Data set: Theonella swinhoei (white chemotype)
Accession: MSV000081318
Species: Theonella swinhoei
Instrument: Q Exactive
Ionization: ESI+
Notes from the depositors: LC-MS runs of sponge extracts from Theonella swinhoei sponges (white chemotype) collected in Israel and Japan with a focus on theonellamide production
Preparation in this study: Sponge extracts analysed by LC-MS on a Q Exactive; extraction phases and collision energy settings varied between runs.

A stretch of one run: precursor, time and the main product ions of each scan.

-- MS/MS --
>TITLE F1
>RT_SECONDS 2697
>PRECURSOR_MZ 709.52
ProductMz & Int. % \\
149.0234 & 8 \\
157.1224 & 12 \\
175.1330 & 30 \\
176.1364 & 3 \\
227.2006 & 100 \\
228.2040 & 11 \\
233.1746 & 15 \\
291.2160 & 3 \\
307.2630 & 7 \\
413.2664 & 3 \\

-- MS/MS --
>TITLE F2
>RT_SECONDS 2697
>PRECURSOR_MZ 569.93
ProductMz & Int. % \\
133.0861 & 10 \\
149.0235 & 19 \\
157.1225 & 11 \\
163.1333 & 3 \\
175.1331 & 21 \\
227.2006 & 100 \\
228.2039 & 18 \\
233.1747 & 8 \\
307.2627 & 3 \\
551.5154 & 3 \\

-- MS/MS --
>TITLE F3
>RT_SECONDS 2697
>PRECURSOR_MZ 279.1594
ProductMz & Int. % \\
57.0707 & 15 \\
90.9483 & 7 \\
118.9429 & 47 \\
136.9532 & 37 \\
149.0233 & 100 \\
150.0266 & 9 \\
160.9895 & 45 \\
177.0051 & 4 \\
179.0001 & 90 \\
180.0026 & 6 \\

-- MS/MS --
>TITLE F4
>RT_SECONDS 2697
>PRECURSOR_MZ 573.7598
ProductMz & Int. % \\
157.1224 & 12 \\
171.1379 & 67 \\
175.1330 & 23 \\
199.1692 & 19 \\
227.2005 & 27 \\
233.1744 & 10 \\
255.2317 & 100 \\
307.1686 & 10 \\
381.2050 & 12 \\
531.2560 & 14 \\

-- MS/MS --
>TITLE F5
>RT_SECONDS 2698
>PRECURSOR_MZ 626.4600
ProductMz & Int. % \\
149.0233 & 14 \\
157.1222 & 7 \\
175.1329 & 17 \\
223.0634 & 6 \\
227.2004 & 100 \\
233.1746 & 7 \\
285.0092 & 12 \\
299.0615 & 10 \\
355.0696 & 17 \\
359.0286 & 8 \\

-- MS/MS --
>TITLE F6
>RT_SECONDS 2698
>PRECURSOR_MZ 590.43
ProductMz & Int. % \\
133.0861 & 4 \\
149.0233 & 4 \\
157.1224 & 5 \\
171.1379 & 68 \\
175.1330 & 11 \\
199.1692 & 17 \\
227.2004 & 21 \\
233.1743 & 4 \\
255.2316 & 100 \\
337.1795 & 4 \\

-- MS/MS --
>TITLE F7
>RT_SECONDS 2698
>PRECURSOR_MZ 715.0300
ProductMz & Int. % \\
149.0233 & 30 \\
157.1224 & 14 \\
159.1378 & 4 \\
171.1380 & 6 \\
175.1329 & 37 \\
176.1360 & 5 \\
227.2004 & 100 \\
228.2041 & 9 \\
233.1746 & 16 \\
307.2635 & 9 \\

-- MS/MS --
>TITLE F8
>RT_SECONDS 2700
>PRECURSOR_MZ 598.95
ProductMz & Int. % \\
149.0234 & 26 \\
157.1223 & 28 \\
175.1329 & 63 \\
227.2005 & 40 \\
233.1745 & 25 \\
255.2316 & 29 \\
299.0615 & 51 \\
300.0624 & 31 \\
301.0593 & 30 \\
597.4336 & 100 \\

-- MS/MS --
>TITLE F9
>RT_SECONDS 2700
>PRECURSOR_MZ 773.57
ProductMz & Int. % \\
175.1330 & 46 \\
184.0735 & 15 \\
233.1746 & 19 \\
301.1412 & 25 \\
307.2629 & 17 \\
413.2660 & 100 \\
414.2692 & 38 \\
505.2398 & 18 \\
643.2912 & 16 \\
689.3326 & 34 \\

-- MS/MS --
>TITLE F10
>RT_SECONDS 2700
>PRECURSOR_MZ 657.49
ProductMz & Int. % \\
149.0235 & 8 \\
157.1223 & 23 \\
159.1377 & 5 \\
175.1329 & 54 \\
176.1364 & 5 \\
227.2005 & 100 \\
228.2039 & 17 \\
233.1746 & 23 \\
291.2165 & 5 \\
307.2633 & 8 \\

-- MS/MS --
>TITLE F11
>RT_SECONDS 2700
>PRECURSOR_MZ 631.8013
ProductMz & Int. % \\
133.0861 & 23 \\
149.0233 & 53 \\
157.1223 & 41 \\
175.1329 & 100 \\
227.2004 & 50 \\
228.2039 & 33 \\
233.1745 & 44 \\
285.0087 & 12 \\
307.2632 & 12 \\
357.0677 & 14 \\

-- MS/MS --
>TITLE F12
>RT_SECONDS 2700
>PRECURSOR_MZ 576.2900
ProductMz & Int. % \\
171.1379 & 72 \\
175.1329 & 20 \\
227.2004 & 18 \\
249.9922 & 15 \\
255.2316 & 100 \\
256.2350 & 19 \\
381.2056 & 32 \\
531.2555 & 42 \\
532.2587 & 16 \\
576.2910 & 40 \\

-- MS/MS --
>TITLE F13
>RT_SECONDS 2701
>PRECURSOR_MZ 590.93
ProductMz & Int. % \\
157.1223 & 4 \\
171.1380 & 68 \\
175.1330 & 8 \\
199.1693 & 14 \\
227.2005 & 16 \\
233.1747 & 3 \\
255.2317 & 100 \\
256.2351 & 6 \\
285.0095 & 6 \\
337.1795 & 3 \\

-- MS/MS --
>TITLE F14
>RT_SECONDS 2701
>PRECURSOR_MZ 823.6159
ProductMz & Int. % \\
59.0500 & 16 \\
87.0447 & 3 \\
95.0860 & 2 \\
117.0913 & 3 \\
199.1693 & 12 \\
227.2005 & 100 \\
228.2040 & 15 \\
255.2317 & 12 \\

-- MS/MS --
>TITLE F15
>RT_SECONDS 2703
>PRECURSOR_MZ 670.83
ProductMz & Int. % \\
149.0235 & 12 \\
157.1224 & 10 \\
175.1330 & 23 \\
227.2005 & 100 \\
228.2039 & 9 \\
233.1748 & 9 \\
285.0094 & 14 \\
299.0615 & 12 \\
355.0697 & 15 \\
359.0283 & 11 \\

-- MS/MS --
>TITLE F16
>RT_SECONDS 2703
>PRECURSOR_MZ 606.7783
ProductMz & Int. % \\
133.0861 & 39 \\
149.0234 & 23 \\
157.1224 & 46 \\
169.0261 & 17 \\
175.1330 & 100 \\
227.2004 & 22 \\
233.1747 & 33 \\
469.3089 & 14 \\
487.3214 & 15 \\
488.3246 & 13 \\

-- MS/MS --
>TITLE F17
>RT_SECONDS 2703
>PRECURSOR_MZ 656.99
ProductMz & Int. % \\
149.0235 & 8 \\
157.1224 & 20 \\
159.1375 & 4 \\
175.1331 & 45 \\
176.1362 & 5 \\
225.0427 & 4 \\
227.2005 & 100 \\
228.2040 & 16 \\
233.1745 & 18 \\
307.2626 & 5 \\

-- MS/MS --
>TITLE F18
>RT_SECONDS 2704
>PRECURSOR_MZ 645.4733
ProductMz & Int. % \\
149.0234 & 20 \\
157.1222 & 45 \\
159.1380 & 12 \\
175.1329 & 100 \\
227.2006 & 22 \\
233.1745 & 32 \\
264.0654 & 13 \\
304.0948 & 13 \\
307.2622 & 18 \\
543.3823 & 12 \\

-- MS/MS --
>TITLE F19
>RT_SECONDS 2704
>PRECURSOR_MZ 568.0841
ProductMz & Int. % \\
133.0862 & 5 \\
149.0235 & 9 \\
157.1224 & 10 \\
175.1331 & 16 \\
227.2006 & 100 \\
228.2039 & 12 \\
233.1748 & 5 \\
407.8168 & 7 \\
425.8275 & 9 \\
426.8280 & 5 \\

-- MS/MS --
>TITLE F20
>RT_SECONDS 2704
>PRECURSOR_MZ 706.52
ProductMz & Int. % \\
149.0235 & 39 \\
157.1225 & 42 \\
175.1330 & 100 \\
197.1538 & 24 \\
227.2006 & 30 \\
233.1747 & 32 \\
255.2319 & 48 \\
299.0615 & 22 \\
307.2628 & 24 \\
357.0680 & 23 \\

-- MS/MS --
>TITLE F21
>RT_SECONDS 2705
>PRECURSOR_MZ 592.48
ProductMz & Int. % \\
171.1381 & 69 \\
172.1413 & 9 \\
175.1331 & 12 \\
199.1695 & 9 \\
227.2006 & 13 \\
255.2319 & 100 \\
256.2351 & 19 \\
285.0097 & 15 \\
299.0619 & 9 \\
531.2567 & 14 \\

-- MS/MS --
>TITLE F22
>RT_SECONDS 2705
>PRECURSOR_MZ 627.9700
ProductMz & Int. % \\
149.0234 & 10 \\
157.1223 & 6 \\
175.1330 & 14 \\
223.0636 & 7 \\
227.2006 & 100 \\
228.2039 & 15 \\
285.0097 & 13 \\
299.0615 & 9 \\
355.0699 & 18 \\
359.0282 & 6 \\

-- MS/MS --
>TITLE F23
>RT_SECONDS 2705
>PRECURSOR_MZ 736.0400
ProductMz & Int. % \\
157.1225 & 26 \\
174.9924 & 19 \\
175.1330 & 56 \\
233.1745 & 22 \\
307.2625 & 23 \\
341.3048 & 31 \\
368.3522 & 65 \\
389.1603 & 46 \\
390.1683 & 33 \\
462.1891 & 100 \\

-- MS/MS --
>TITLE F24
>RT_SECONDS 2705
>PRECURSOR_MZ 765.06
ProductMz & Int. % \\
227.2005 & 46 \\
233.1749 & 89 \\
279.1589 & 28 \\
299.0616 & 26 \\
307.2631 & 83 \\
355.0698 & 23 \\
393.2974 & 46 \\
656.2505 & 30 \\
702.2925 & 100 \\
703.2940 & 54 \\

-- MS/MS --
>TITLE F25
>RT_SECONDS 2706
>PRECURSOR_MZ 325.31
ProductMz & Int. % \\
69.0707 & 26 \\
89.0604 & 3 \\
98.9847 & 100 \\
174.9922 & 13 \\

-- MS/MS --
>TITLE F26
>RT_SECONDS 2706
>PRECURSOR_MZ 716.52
ProductMz & Int. % \\
149.0233 & 29 \\
157.1223 & 12 \\
171.1379 & 8 \\
175.1329 & 29 \\
176.1362 & 3 \\
227.2004 & 100 \\
228.2039 & 15 \\
233.1746 & 14 \\
307.2629 & 11 \\
341.3045 & 5 \\

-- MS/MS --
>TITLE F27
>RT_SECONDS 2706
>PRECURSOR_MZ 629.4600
ProductMz & Int. % \\
149.0234 & 8 \\
157.1225 & 6 \\
175.1329 & 15 \\
223.0636 & 7 \\
227.2006 & 100 \\
228.2039 & 17 \\
285.0096 & 13 \\
299.0613 & 8 \\
355.0700 & 15 \\
359.0283 & 7 \\

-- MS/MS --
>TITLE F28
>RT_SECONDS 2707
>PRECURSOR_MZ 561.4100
ProductMz & Int. % \\
157.1223 & 42 \\
171.0990 & 17 \\
173.0788 & 19 \\
175.0760 & 18 \\
175.1329 & 100 \\
233.1745 & 44 \\
301.1416 & 20 \\
399.2560 & 17 \\
413.2661 & 92 \\
431.2338 & 21 \\

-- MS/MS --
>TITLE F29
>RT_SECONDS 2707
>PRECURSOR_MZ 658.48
ProductMz & Int. % \\
149.0234 & 23 \\
157.1224 & 34 \\
175.1329 & 95 \\
176.1371 & 9 \\
227.2004 & 100 \\
228.2038 & 22 \\
233.1745 & 36 \\
291.2169 & 9 \\
307.2632 & 13 \\
563.3752 & 7 \\

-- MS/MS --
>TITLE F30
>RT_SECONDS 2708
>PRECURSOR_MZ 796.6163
ProductMz & Int. % \\
57.0707 & 2 \\
59.0500 & 2 \\
71.0863 & 3 \\
149.0234 & 12 \\
227.2005 & 100 \\
228.2039 & 15 \\

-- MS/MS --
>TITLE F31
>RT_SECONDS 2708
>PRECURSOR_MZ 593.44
ProductMz & Int. % \\
171.1380 & 74 \\
172.1413 & 10 \\
175.1330 & 10 \\
227.2005 & 9 \\
255.2318 & 100 \\
256.2351 & 22 \\
285.0095 & 19 \\
299.0616 & 31 \\
355.0695 & 14 \\
531.2564 & 11 \\

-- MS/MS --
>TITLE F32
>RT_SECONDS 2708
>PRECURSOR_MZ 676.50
ProductMz & Int. % \\
149.0234 & 29 \\
157.1223 & 41 \\
159.1380 & 10 \\
175.1329 & 100 \\
227.2005 & 26 \\
228.2040 & 11 \\
233.1747 & 38 \\
307.2628 & 14 \\
311.2943 & 41 \\
395.1678 & 9 \\

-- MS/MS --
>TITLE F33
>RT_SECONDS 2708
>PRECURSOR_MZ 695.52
ProductMz & Int. % \\
149.0234 & 47 \\
157.1224 & 36 \\
175.1330 & 100 \\
185.1536 & 12 \\
213.1848 & 11 \\
227.2005 & 55 \\
233.1746 & 48 \\
255.2318 & 17 \\
307.2630 & 17 \\
413.2659 & 21 \\

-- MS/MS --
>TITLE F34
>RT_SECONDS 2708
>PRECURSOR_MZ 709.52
ProductMz & Int. % \\
149.0234 & 23 \\
157.1224 & 37 \\
175.1330 & 100 \\
176.1364 & 11 \\
227.2005 & 78 \\
233.1747 & 46 \\
255.2320 & 15 \\
291.2165 & 11 \\
307.2628 & 22 \\
413.2663 & 15 \\

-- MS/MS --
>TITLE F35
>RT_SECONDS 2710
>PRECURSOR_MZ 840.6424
ProductMz & Int. % \\
59.0500 & 23 \\
87.0448 & 5 \\
89.0604 & 5 \\
117.0911 & 5 \\
199.1693 & 57 \\
200.1729 & 7 \\
227.2005 & 100 \\
228.2039 & 14 \\
255.2317 & 55 \\
256.2349 & 10 \\

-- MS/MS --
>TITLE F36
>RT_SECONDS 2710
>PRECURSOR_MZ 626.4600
ProductMz & Int. % \\
149.0233 & 14 \\
157.1223 & 8 \\
175.1330 & 17 \\
223.0639 & 5 \\
227.2005 & 100 \\
233.1746 & 7 \\
285.0093 & 11 \\
299.0611 & 8 \\
355.0695 & 16 \\
359.0281 & 6 \\

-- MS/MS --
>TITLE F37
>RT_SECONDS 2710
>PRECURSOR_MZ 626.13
ProductMz & Int. % \\
149.0234 & 18 \\
157.1224 & 10 \\
175.1329 & 24 \\
223.0631 & 6 \\
227.2005 & 100 \\
233.1744 & 8 \\
285.0096 & 11 \\
299.0616 & 10 \\
355.0699 & 17 \\
359.0278 & 7 \\

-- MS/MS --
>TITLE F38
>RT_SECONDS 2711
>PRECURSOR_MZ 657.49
ProductMz & Int. % \\
149.0234 & 9 \\
157.1223 & 21 \\
159.1382 & 5 \\
175.1329 & 51 \\
176.1363 & 5 \\
227.2005 & 100 \\
228.2038 & 16 \\
233.1746 & 23 \\
299.0618 & 4 \\
307.2632 & 8 \\

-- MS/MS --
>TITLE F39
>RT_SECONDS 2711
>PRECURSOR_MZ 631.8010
ProductMz & Int. % \\
133.0862 & 16 \\
149.0235 & 43 \\
157.1223 & 42 \\
175.1330 & 100 \\
227.2005 & 76 \\
228.2040 & 43 \\
233.1746 & 40 \\
285.0095 & 15 \\
355.0697 & 14 \\
357.0681 & 16 \\

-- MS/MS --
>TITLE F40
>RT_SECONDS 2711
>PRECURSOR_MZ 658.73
ProductMz & Int. % \\
149.0234 & 14 \\
157.1225 & 37 \\
159.1380 & 10 \\
175.1330 & 91 \\
227.2005 & 100 \\
228.2041 & 28 \\
233.1748 & 42 \\
307.2629 & 18 \\
461.0776 & 9 \\
614.3442 & 24 \\

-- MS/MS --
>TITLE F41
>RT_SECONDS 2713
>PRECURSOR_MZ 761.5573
ProductMz & Int. % \\
157.1223 & 10 \\
175.1330 & 28 \\
184.0735 & 21 \\
227.2005 & 100 \\
228.2039 & 19 \\
233.1746 & 13 \\
299.0615 & 13 \\
307.2629 & 17 \\
355.0696 & 10 \\
393.2974 & 12 \\

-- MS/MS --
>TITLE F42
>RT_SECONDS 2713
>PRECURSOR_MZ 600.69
ProductMz & Int. % \\
175.1329 & 100 \\
195.0837 & 16 \\
227.2004 & 29 \\
233.1743 & 44 \\
255.2319 & 32 \\
299.0613 & 12 \\
300.0612 & 11 \\
301.0592 & 17 \\
307.2624 & 16 \\
598.4371 & 35 \\

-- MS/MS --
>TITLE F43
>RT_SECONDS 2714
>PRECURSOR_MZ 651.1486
ProductMz & Int. % \\
149.0234 & 3 \\
157.1224 & 7 \\
175.1329 & 18 \\
213.1848 & 6 \\
227.2005 & 100 \\
228.2039 & 19 \\
233.1747 & 7 \\
307.2636 & 2 \\

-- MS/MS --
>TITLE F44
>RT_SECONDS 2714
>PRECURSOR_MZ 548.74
ProductMz & Int. % \\
117.0914 & 8 \\
199.1693 & 87 \\
200.1726 & 12 \\
221.9609 & 15 \\
227.2005 & 100 \\
228.2040 & 17 \\
239.9714 & 10 \\
266.9583 & 11 \\
337.1796 & 9 \\
531.2557 & 7 \\

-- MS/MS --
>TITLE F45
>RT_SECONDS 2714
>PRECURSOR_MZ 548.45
ProductMz & Int. % \\
117.0913 & 8 \\
199.1693 & 92 \\
200.1726 & 14 \\
221.9609 & 13 \\
227.2004 & 100 \\
228.2038 & 17 \\
239.9713 & 8 \\
266.9584 & 9 \\
337.1790 & 7 \\
531.2561 & 6 \\

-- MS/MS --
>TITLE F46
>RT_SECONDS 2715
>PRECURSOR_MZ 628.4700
ProductMz & Int. % \\
149.0233 & 14 \\
157.1224 & 6 \\
175.1329 & 13 \\
227.2004 & 100 \\
228.2039 & 18 \\
285.0094 & 12 \\
299.0617 & 9 \\
355.0699 & 16 \\
356.0701 & 6 \\
359.0283 & 7 \\

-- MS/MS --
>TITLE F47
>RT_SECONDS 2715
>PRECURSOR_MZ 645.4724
ProductMz & Int. % \\
149.0234 & 24 \\
157.1222 & 40 \\
159.1378 & 10 \\
175.1330 & 100 \\
176.1362 & 8 \\
227.2005 & 24 \\
233.1746 & 38 \\
264.0651 & 15 \\
307.2631 & 18 \\
362.1383 & 15 \\

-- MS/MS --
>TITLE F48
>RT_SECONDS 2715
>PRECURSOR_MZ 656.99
ProductMz & Int. % \\
227.2005 & 100 \\
228.2041 & 16 \\
233.1746 & 31 \\
234.1779 & 4 \\
251.1854 & 5 \\
291.2168 & 7 \\
299.0623 & 5 \\
307.2632 & 8 \\
309.2257 & 5 \\
367.2691 & 6 \\

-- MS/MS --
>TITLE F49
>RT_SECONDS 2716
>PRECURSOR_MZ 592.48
ProductMz & Int. % \\
171.1380 & 72 \\
172.1414 & 8 \\
175.1329 & 13 \\
199.1692 & 9 \\
227.2005 & 10 \\
255.2317 & 100 \\
256.2351 & 19 \\
285.0095 & 16 \\
355.0698 & 8 \\
531.2569 & 8 \\

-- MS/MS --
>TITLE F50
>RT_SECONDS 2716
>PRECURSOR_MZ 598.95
ProductMz & Int. % \\
149.0234 & 33 \\
157.1223 & 43 \\
175.1329 & 100 \\
227.2004 & 53 \\
233.1746 & 39 \\
255.2317 & 47 \\
299.0616 & 61 \\
300.0619 & 34 \\
301.0592 & 36 \\
597.4333 & 74 \\

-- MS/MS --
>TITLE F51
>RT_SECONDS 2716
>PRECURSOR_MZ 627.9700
ProductMz & Int. % \\
149.0234 & 11 \\
157.1223 & 6 \\
175.1330 & 14 \\
223.0636 & 6 \\
227.2005 & 100 \\
228.2039 & 13 \\
285.0095 & 12 \\
299.0615 & 8 \\
355.0695 & 15 \\
359.0281 & 6 \\

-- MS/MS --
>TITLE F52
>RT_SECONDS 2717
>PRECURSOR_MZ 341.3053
ProductMz & Int. % \\
57.0707 & 63 \\
67.0549 & 14 \\
69.0706 & 100 \\
71.0863 & 50 \\
81.0705 & 25 \\
83.0861 & 22 \\
85.1018 & 30 \\
95.0861 & 36 \\
97.1017 & 20 \\
109.1015 & 19 \\

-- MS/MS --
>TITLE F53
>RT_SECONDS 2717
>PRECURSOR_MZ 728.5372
ProductMz & Int. % \\
157.1224 & 24 \\
175.1331 & 65 \\
233.1747 & 27 \\
312.3258 & 28 \\
449.2144 & 35 \\
477.2094 & 100 \\
478.2135 & 38 \\
507.2925 & 35 \\
517.2772 & 36 \\
534.2795 & 25 \\

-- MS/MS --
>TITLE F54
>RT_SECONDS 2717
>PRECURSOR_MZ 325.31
ProductMz & Int. % \\
69.0706 & 11 \\
89.0603 & 3 \\
98.9846 & 100 \\
174.9921 & 13 \\

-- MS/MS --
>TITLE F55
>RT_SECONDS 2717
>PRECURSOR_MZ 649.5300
ProductMz & Int. % \\
149.0232 & 3 \\
157.1224 & 7 \\
175.1330 & 16 \\
213.1847 & 9 \\
227.2005 & 100 \\
228.2037 & 16 \\
233.1747 & 6 \\

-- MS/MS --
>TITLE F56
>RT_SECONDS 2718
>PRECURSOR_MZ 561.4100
ProductMz & Int. % \\
117.0913 & 100 \\
133.0861 & 16 \\
149.0234 & 27 \\
157.1223 & 34 \\
173.0790 & 13 \\
175.0757 & 11 \\
175.1329 & 63 \\
233.1743 & 21 \\
413.2661 & 41 \\
431.2331 & 16 \\

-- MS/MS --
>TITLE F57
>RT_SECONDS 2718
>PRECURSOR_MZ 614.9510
ProductMz & Int. % \\
175.1330 & 42 \\
223.0636 & 30 \\
225.0428 & 26 \\
227.2005 & 85 \\
299.0615 & 100 \\
300.0620 & 79 \\
301.0592 & 63 \\
355.0697 & 39 \\
356.0703 & 44 \\
357.0677 & 39 \\

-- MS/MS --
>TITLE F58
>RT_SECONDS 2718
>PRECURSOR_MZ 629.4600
ProductMz & Int. % \\
149.0234 & 10 \\
175.1329 & 17 \\
227.2005 & 100 \\
228.2039 & 17 \\
233.1751 & 7 \\
285.0092 & 12 \\
299.0613 & 8 \\
355.0696 & 16 \\
356.0701 & 7 \\
359.0277 & 7 \\

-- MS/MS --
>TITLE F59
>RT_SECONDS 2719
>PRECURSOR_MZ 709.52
ProductMz & Int. % \\
149.0234 & 19 \\
157.1224 & 39 \\
175.1330 & 100 \\
176.1365 & 11 \\
227.2005 & 50 \\
233.1745 & 47 \\
255.2318 & 13 \\
291.2169 & 9 \\
307.2631 & 19 \\
413.2661 & 11 \\

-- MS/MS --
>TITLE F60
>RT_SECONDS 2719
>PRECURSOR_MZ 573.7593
ProductMz & Int. % \\
133.0861 & 12 \\
149.0234 & 12 \\
157.1224 & 23 \\
171.1380 & 70 \\
175.1329 & 49 \\
199.1692 & 14 \\
227.2006 & 25 \\
233.1743 & 17 \\
255.2317 & 100 \\
256.2352 & 11 \\

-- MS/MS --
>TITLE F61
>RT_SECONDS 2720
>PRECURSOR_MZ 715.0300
ProductMz & Int. % \\
149.0233 & 22 \\
157.1224 & 15 \\
171.1379 & 18 \\
175.1330 & 38 \\
227.2004 & 100 \\
228.2034 & 6 \\
233.1747 & 17 \\
291.2159 & 4 \\
307.2628 & 17 \\
435.3831 & 4 \\

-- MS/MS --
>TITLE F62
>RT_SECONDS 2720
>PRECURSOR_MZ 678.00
ProductMz & Int. % \\
149.0234 & 45 \\
157.1224 & 41 \\
171.1378 & 15 \\
175.1330 & 99 \\
227.2006 & 30 \\
233.1746 & 38 \\
307.2636 & 19 \\
311.2941 & 100 \\
312.2959 & 17 \\
395.1672 & 19 \\

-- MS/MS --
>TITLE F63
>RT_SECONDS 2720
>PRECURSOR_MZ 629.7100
ProductMz & Int. % \\
149.0233 & 6 \\
157.1223 & 9 \\
175.1329 & 20 \\
227.2003 & 100 \\
228.2037 & 20 \\
233.1745 & 8 \\
285.0093 & 13 \\
299.0608 & 10 \\
355.0697 & 16 \\
356.0698 & 7 \\

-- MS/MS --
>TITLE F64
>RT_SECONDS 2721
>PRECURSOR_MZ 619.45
ProductMz & Int. % \\
171.1380 & 8 \\
175.1329 & 100 \\
176.1361 & 9 \\
199.1692 & 10 \\
227.2004 & 28 \\
233.1745 & 41 \\
255.2316 & 12 \\
291.2165 & 10 \\
307.2634 & 10 \\
312.3259 & 17 \\

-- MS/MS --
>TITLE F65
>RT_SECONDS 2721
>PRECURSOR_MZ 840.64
ProductMz & Int. % \\
175.1334 & 2 \\
199.1693 & 25 \\
200.1728 & 3 \\
227.2005 & 100 \\
228.2038 & 15 \\
255.2317 & 29 \\
256.2350 & 5 \\
413.2655 & 3 \\
449.3387 & 12 \\
450.3420 & 4 \\

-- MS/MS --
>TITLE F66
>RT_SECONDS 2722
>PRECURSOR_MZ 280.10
ProductMz & Int. % \\
83.0861 & 4 \\
97.1016 & 5 \\
118.9428 & 22 \\
136.9532 & 14 \\
149.0233 & 69 \\
150.0266 & 7 \\
160.9894 & 49 \\
177.0048 & 4 \\
179.0000 & 100 \\
180.0025 & 7 \\

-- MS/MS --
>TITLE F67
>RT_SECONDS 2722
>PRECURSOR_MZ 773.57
ProductMz & Int. % \\
175.1330 & 67 \\
184.0734 & 31 \\
233.1747 & 31 \\
301.1414 & 27 \\
307.2631 & 27 \\
413.2660 & 100 \\
414.2688 & 38 \\
494.2482 & 25 \\
505.2396 & 28 \\
689.3330 & 56 \\

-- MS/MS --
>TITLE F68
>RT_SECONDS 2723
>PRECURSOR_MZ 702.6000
ProductMz & Int. % \\
149.0234 & 29 \\
175.1329 & 6 \\
223.0636 & 4 \\
227.2005 & 5 \\
285.0094 & 9 \\
299.0616 & 9 \\
312.3258 & 100 \\
313.3289 & 23 \\
355.0697 & 11 \\
359.0282 & 11 \\

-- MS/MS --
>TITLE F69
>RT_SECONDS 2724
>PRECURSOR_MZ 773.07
ProductMz & Int. % \\
175.1330 & 59 \\
184.0734 & 24 \\
233.1745 & 24 \\
301.1411 & 28 \\
307.2629 & 22 \\
413.2661 & 100 \\
414.2693 & 36 \\
505.2407 & 20 \\
643.2905 & 17 \\
689.3320 & 39 \\

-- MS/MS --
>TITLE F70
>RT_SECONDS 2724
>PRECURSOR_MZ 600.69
ProductMz & Int. % \\
133.0860 & 20 \\
149.0234 & 25 \\
157.1223 & 49 \\
175.1329 & 100 \\
195.0838 & 27 \\
227.2005 & 27 \\
233.1745 & 43 \\
255.2314 & 43 \\
301.0598 & 14 \\
312.3253 & 19 \\

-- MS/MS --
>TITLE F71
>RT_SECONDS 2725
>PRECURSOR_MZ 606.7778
ProductMz & Int. % \\
133.0861 & 32 \\
149.0233 & 15 \\
157.1224 & 44 \\
169.0262 & 13 \\
175.1330 & 100 \\
227.2011 & 19 \\
233.1746 & 36 \\
250.2527 & 30 \\
307.2622 & 13 \\
312.3263 & 48 \\

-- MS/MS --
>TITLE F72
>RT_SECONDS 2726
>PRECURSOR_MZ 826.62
ProductMz & Int. % \\
175.0750 & 4 \\
175.1330 & 20 \\
199.1694 & 10 \\
227.2005 & 100 \\
228.2039 & 26 \\
233.1744 & 9 \\
255.2314 & 10 \\
299.0609 & 4 \\
307.2632 & 12 \\
312.3262 & 6 \\

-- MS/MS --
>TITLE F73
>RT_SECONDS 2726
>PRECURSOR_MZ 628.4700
ProductMz & Int. % \\
149.0233 & 12 \\
175.1329 & 12 \\
223.0637 & 6 \\
227.2004 & 100 \\
228.2038 & 17 \\
285.0093 & 12 \\
299.0610 & 9 \\
312.3259 & 7 \\
355.0695 & 17 \\
359.0279 & 6 \\

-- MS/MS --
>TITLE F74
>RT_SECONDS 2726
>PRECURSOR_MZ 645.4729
ProductMz & Int. % \\
149.0233 & 26 \\
157.1222 & 45 \\
175.1329 & 100 \\
227.2002 & 21 \\
233.1744 & 41 \\
264.0641 & 12 \\
307.2636 & 19 \\
312.3258 & 64 \\
313.3278 & 13 \\
362.1378 & 12 \\

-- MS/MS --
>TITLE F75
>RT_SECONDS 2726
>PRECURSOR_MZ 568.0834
ProductMz & Int. % \\
133.0860 & 7 \\
149.0234 & 12 \\
157.1222 & 11 \\
175.1329 & 22 \\
227.2004 & 100 \\
228.2039 & 9 \\
233.1748 & 8 \\
312.3260 & 13 \\
425.8276 & 13 \\
426.8279 & 6 \\

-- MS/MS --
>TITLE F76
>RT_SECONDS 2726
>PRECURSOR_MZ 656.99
ProductMz & Int. % \\
149.0232 & 12 \\
157.1223 & 27 \\
175.1329 & 67 \\
176.1365 & 6 \\
227.2003 & 100 \\
228.2033 & 15 \\
233.1746 & 31 \\
291.2163 & 7 \\
307.2625 & 8 \\
312.3257 & 12 \\

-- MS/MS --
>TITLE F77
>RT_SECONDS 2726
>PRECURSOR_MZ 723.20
ProductMz & Int. % \\
157.1223 & 41 \\
175.1329 & 100 \\
199.1692 & 16 \\
227.2004 & 33 \\
233.1747 & 45 \\
301.1408 & 25 \\
307.2626 & 21 \\
312.3257 & 30 \\
314.2689 & 24 \\
413.2660 & 100 \\

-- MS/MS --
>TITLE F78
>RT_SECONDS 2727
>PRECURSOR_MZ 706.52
ProductMz & Int. % \\
149.0234 & 42 \\
157.1222 & 49 \\
175.1328 & 100 \\
197.1536 & 24 \\
227.2002 & 24 \\
233.1741 & 35 \\
255.2318 & 46 \\
307.2628 & 26 \\
312.3253 & 37 \\
313.3286 & 36 \\

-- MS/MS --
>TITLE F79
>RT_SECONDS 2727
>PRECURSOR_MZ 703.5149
ProductMz & Int. % \\
149.0233 & 28 \\
175.1329 & 5 \\
223.0635 & 4 \\
285.0093 & 10 \\
299.0612 & 9 \\
312.3256 & 100 \\
313.3289 & 26 \\
355.0696 & 11 \\
359.0280 & 11 \\
360.0282 & 4 \\

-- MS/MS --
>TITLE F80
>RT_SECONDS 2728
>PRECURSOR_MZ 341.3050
ProductMz & Int. % \\
57.0707 & 100 \\
67.0550 & 21 \\
69.0706 & 76 \\
71.0863 & 83 \\
81.0705 & 43 \\
83.0861 & 36 \\
85.1018 & 50 \\
95.0861 & 58 \\
97.1017 & 36 \\
109.1014 & 34 \\

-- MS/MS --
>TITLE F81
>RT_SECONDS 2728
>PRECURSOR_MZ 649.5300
ProductMz & Int. % \\
149.0234 & 2 \\
157.1222 & 9 \\
159.1379 & 2 \\
175.1328 & 21 \\
213.1848 & 13 \\
227.2004 & 100 \\
228.2040 & 14 \\
233.1749 & 9 \\
307.2626 & 3 \\
312.3270 & 7 \\

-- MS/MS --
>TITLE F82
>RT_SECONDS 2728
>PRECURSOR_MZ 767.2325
ProductMz & Int. % \\
167.0339 & 34 \\
175.1329 & 45 \\
227.2004 & 100 \\
228.2037 & 16 \\
233.1747 & 21 \\
307.2629 & 18 \\
312.3263 & 12 \\
413.2665 & 10 \\
473.2358 & 9 \\
703.2786 & 9 \\

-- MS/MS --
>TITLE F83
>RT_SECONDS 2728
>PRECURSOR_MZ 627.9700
ProductMz & Int. % \\
149.0232 & 10 \\
157.1223 & 7 \\
175.1328 & 14 \\
223.0630 & 9 \\
227.2003 & 100 \\
228.2037 & 14 \\
285.0095 & 11 \\
299.0610 & 8 \\
355.0699 & 18 \\
359.0270 & 7 \\

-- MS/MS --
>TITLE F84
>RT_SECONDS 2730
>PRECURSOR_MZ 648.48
ProductMz & Int. % \\
157.1223 & 7 \\
175.1329 & 11 \\
213.1847 & 5 \\
227.2004 & 100 \\
228.2037 & 11 \\
233.1738 & 3 \\
312.3253 & 4 \\

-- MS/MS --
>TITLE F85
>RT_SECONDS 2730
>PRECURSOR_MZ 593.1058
ProductMz & Int. % \\
157.1222 & 21 \\
171.1378 & 21 \\
175.1329 & 38 \\
225.0427 & 17 \\
227.2003 & 21 \\
255.2317 & 31 \\
285.0095 & 58 \\
299.0615 & 100 \\
312.3257 & 86 \\
355.0696 & 39 \\

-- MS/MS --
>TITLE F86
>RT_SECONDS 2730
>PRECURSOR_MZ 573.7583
ProductMz & Int. % \\
133.0860 & 21 \\
149.0233 & 21 \\
157.1224 & 42 \\
171.1379 & 20 \\
175.1329 & 100 \\
199.1690 & 16 \\
227.2003 & 40 \\
228.2044 & 16 \\
233.1744 & 31 \\
255.2316 & 31 \\

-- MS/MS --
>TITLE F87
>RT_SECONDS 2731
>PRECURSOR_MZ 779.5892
ProductMz & Int. % \\
57.0707 & 3 \\
59.0500 & 10 \\
71.0863 & 3 \\
95.0862 & 2 \\
129.0548 & 3 \\
149.0233 & 3 \\
199.1694 & 11 \\
227.2005 & 100 \\
228.2039 & 16 \\
255.2317 & 11 \\

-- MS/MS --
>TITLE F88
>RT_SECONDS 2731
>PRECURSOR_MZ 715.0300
ProductMz & Int. % \\
149.0234 & 16 \\
157.1223 & 18 \\
171.1384 & 6 \\
175.1330 & 39 \\
227.2005 & 100 \\
228.2038 & 6 \\
233.1746 & 18 \\
307.2630 & 9 \\
312.3259 & 14 \\
343.1937 & 4 \\

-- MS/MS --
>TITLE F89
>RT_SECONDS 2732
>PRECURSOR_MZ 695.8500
ProductMz & Int. % \\
149.0234 & 42 \\
157.1224 & 41 \\
171.1380 & 27 \\
175.1330 & 100 \\
227.2005 & 29 \\
233.1747 & 55 \\
269.2476 & 22 \\
307.2630 & 21 \\
312.3258 & 47 \\
385.2452 & 29 \\

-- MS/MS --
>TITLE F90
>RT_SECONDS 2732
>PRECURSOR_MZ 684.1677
ProductMz & Int. % \\
149.0234 & 19 \\
157.1224 & 13 \\
175.1330 & 28 \\
227.2003 & 9 \\
233.1745 & 13 \\
285.0092 & 10 \\
307.2625 & 9 \\
312.3258 & 100 \\
313.3291 & 28 \\
359.0283 & 20 \\

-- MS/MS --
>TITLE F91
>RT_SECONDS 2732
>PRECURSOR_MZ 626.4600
ProductMz & Int. % \\
149.0235 & 8 \\
157.1224 & 5 \\
175.1329 & 10 \\
227.2005 & 63 \\
285.0094 & 6 \\
299.0612 & 5 \\
312.3259 & 100 \\
313.3291 & 73 \\
314.3325 & 10 \\
355.0697 & 9 \\

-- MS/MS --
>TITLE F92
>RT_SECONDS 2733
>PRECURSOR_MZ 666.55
ProductMz & Int. % \\
149.0234 & 3 \\
157.1223 & 3 \\
175.1330 & 9 \\
227.2004 & 100 \\
228.2038 & 17 \\
233.1744 & 3 \\
307.2625 & 3 \\
312.3257 & 11 \\
359.0283 & 10 \\
360.0287 & 3 \\

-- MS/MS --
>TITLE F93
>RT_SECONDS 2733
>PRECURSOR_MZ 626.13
ProductMz & Int. % \\
149.0234 & 3 \\
175.1329 & 5 \\
227.2004 & 21 \\
285.0092 & 2 \\
312.3257 & 100 \\
313.3289 & 39 \\
314.3322 & 6 \\
355.0698 & 3 \\

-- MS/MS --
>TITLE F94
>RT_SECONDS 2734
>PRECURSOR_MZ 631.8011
ProductMz & Int. % \\
133.0861 & 17 \\
149.0234 & 40 \\
157.1224 & 39 \\
175.1329 & 100 \\
213.1847 & 18 \\
227.2005 & 75 \\
228.2037 & 37 \\
233.1747 & 39 \\
312.3258 & 56 \\
313.3282 & 16 \\

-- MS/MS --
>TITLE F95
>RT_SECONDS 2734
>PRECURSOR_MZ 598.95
ProductMz & Int. % \\
149.0233 & 31 \\
157.1223 & 45 \\
175.1329 & 100 \\
227.2004 & 67 \\
233.1746 & 40 \\
255.2315 & 61 \\
299.0614 & 57 \\
300.0620 & 37 \\
301.0593 & 46 \\
312.3256 & 88 \\

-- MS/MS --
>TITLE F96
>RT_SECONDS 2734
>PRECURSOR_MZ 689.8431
ProductMz & Int. % \\
149.0234 & 70 \\
157.1224 & 35 \\
175.1330 & 100 \\
176.1364 & 10 \\
227.2004 & 12 \\
233.1746 & 45 \\
255.2319 & 12 \\
291.2165 & 11 \\
307.2629 & 23 \\
312.3260 & 31 \\

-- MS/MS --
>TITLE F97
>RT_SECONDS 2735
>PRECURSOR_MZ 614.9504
ProductMz & Int. % \\
175.1329 & 31 \\
223.0635 & 27 \\
227.2004 & 61 \\
299.0613 & 100 \\
300.0620 & 78 \\
301.0590 & 61 \\
312.3258 & 27 \\
355.0696 & 36 \\
356.0700 & 41 \\
357.0676 & 37 \\

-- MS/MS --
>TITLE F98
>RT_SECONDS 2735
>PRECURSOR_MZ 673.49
ProductMz & Int. % \\
227.2004 & 100 \\
228.2038 & 18 \\
233.1746 & 9 \\
299.0614 & 6 \\
307.2629 & 6 \\
312.3258 & 20 \\
313.3288 & 11 \\
355.0696 & 6 \\
356.0704 & 5 \\
357.0667 & 5 \\

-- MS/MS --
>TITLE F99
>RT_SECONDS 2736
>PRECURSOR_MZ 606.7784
ProductMz & Int. % \\
133.0860 & 26 \\
149.0237 & 12 \\
157.1223 & 31 \\
175.1329 & 68 \\
227.2004 & 25 \\
233.1749 & 25 \\
250.2526 & 50 \\
251.2563 & 12 \\
312.3255 & 100 \\
313.3289 & 18 \\

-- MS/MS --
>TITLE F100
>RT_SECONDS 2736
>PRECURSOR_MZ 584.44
ProductMz & Int. % \\
175.1329 & 6 \\
193.0682 & 6 \\
195.0838 & 34 \\
196.0887 & 5 \\
227.2004 & 100 \\
228.2037 & 16 \\
312.3257 & 16 \\
389.1599 & 40 \\
390.1651 & 19 \\
391.1627 & 5 \\
